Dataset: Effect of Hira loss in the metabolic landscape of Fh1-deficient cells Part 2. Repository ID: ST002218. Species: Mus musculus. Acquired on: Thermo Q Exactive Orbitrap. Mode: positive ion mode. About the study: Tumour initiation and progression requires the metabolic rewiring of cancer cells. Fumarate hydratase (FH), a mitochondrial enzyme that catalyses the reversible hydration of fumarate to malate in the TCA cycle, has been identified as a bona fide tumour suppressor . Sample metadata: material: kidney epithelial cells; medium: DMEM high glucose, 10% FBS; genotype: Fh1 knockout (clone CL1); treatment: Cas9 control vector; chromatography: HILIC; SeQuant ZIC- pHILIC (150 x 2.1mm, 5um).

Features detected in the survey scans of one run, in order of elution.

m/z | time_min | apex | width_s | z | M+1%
316.248 | 21.23 | 1.4e5 | 13 | - | -
336.310 | 21.23 | 1.4e5 | 14 | - | -
831.029 | 21.23 | 1.3e5 | 11 | - | -
350.326 | 21.23 | 1.2e5 | 20 | - | -
212.178 | 21.23 | 1.2e5 | 19 | - | -
139.003 | 21.28 | 1.3e5 | 20 | - | -
360.238 | 21.28 | 1.3e5 | 15 | - | -
343.211 | 21.30 | 1.3e6 | 14 | 1 | 19
269.138 | 21.30 | 1.9e5 | 15 | - | -
278.211 | 21.30 | 1.3e5 | 14 | - | -
237.196 | 21.30 | 1.2e5 | 32 | - | -
388.227 | 21.34 | 4.6e5 | 19 | 1 | 34
290.186 | 21.34 | 2.3e5 | 17 | - | -
258.279 | 21.34 | 2.3e5 | 11 | - | -
275.258 | 21.34 | 1.9e5 | 33 | - | -
244.227 | 21.34 | 1.3e5 | 13 | - | -
279.159 | 21.36 | 7.8e5 | 48 | 1 | 18
208.170 | 21.36 | 6.5e5 | 18 | 1 | 12
205.086 | 21.38 | 1.4e5 | 24 | - | -
98.984 | 21.45 | 9.5e5 | 9 | - | -
220.169 | 21.51 | 2.8e5 | 18 | 1 | 18
200.201 | 21.51 | 2.0e5 | 15 | - | -
83.060 | 21.53 | 8.7e5 | 36 | - | -
228.232 | 21.55 | 1.7e5 | 19 | - | -
98.984 | 21.62 | 8.4e5 | 70 | - | -
88.076 | 21.68 | 7.8e5 | 60 | - | -
202.180 | 21.70 | 1.9e5 | 108 | - | -
212.112 | 21.87 | 1.2e5 | 19 | - | -
404.187 | 21.93 | 6.3e5 | 36 | 1 | 23
372.232 | 22.00 | 8.7e5 | 31 | 1 | 28
831.198 | 22.06 | 1.4e5 | 11 | - | -
88.076 | 22.10 | 7.6e5 | 73 | - | -
151.032 | 22.10 | 6.2e5 | 32 | - | -
212.077 | 22.21 | 1.3e5 | 18 | - | -
212.081 | 22.28 | 1.2e5 | 29 | - | -
212.125 | 22.36 | 1.2e5 | 29 | - | -
212.128 | 22.38 | 1.3e5 | 38 | - | -
212.063 | 22.47 | 1.4e5 | 33 | - | -
431.198 | 22.55 | 4.8e5 | 46 | 1 | 29
288.149 | 22.55 | 4.3e5 | 40 | 1 | 23
98.984 | 22.76 | 7.4e5 | 22 | - | -
163.133 | 22.79 | 1.2e6 | 54 | - | -
358.216 | 22.79 | 1.7e5 | 36 | - | -
88.076 | 23.04 | 7.1e5 | 25 | 1 | 7
212.105 | 23.04 | 2.2e5 | 56 | - | -
214.253 | 23.04 | 1.3e5 | 66 | - | -
326.378 | 23.12 | 3.4e5 | 45 | - | -
98.984 | 23.23 | 7.1e5 | 32 | - | -
88.076 | 23.44 | 6.4e5 | 15 | - | -
229.272 | 23.53 | 1.7e5 | 29 | - | -
332.331 | 23.57 | 3.9e5 | 48 | 1 | 29
228.268 | 23.59 | 9.5e5 | 29 | - | -
304.300 | 23.61 | 5.2e5 | 42 | - | -
212.105 | 23.61 | 2.3e5 | 76 | - | -
305.303 | 23.68 | 1.3e5 | 42 | - | -
88.076 | 23.74 | 6.3e5 | 14 | - | -
163.133 | 23.87 | 1.1e6 | 24 | - | -
212.128 | 23.87 | 1.2e5 | 43 | - | -
163.133 | 24.06 | 1.1e6 | 17 | - | -
88.076 | 24.23 | 6.6e5 | 32 | - | -
98.984 | 24.27 | 7.0e5 | 41 | - | -
163.133 | 24.29 | 1.0e6 | 8 | - | -
212.106 | 24.29 | 2.2e5 | 34 | - | -
212.105 | 24.44 | 1.9e5 | 29 | - | -
98.984 | 24.72 | 6.2e5 | 19 | - | -
98.984 | 24.84 | 6.3e5 | 10 | - | -
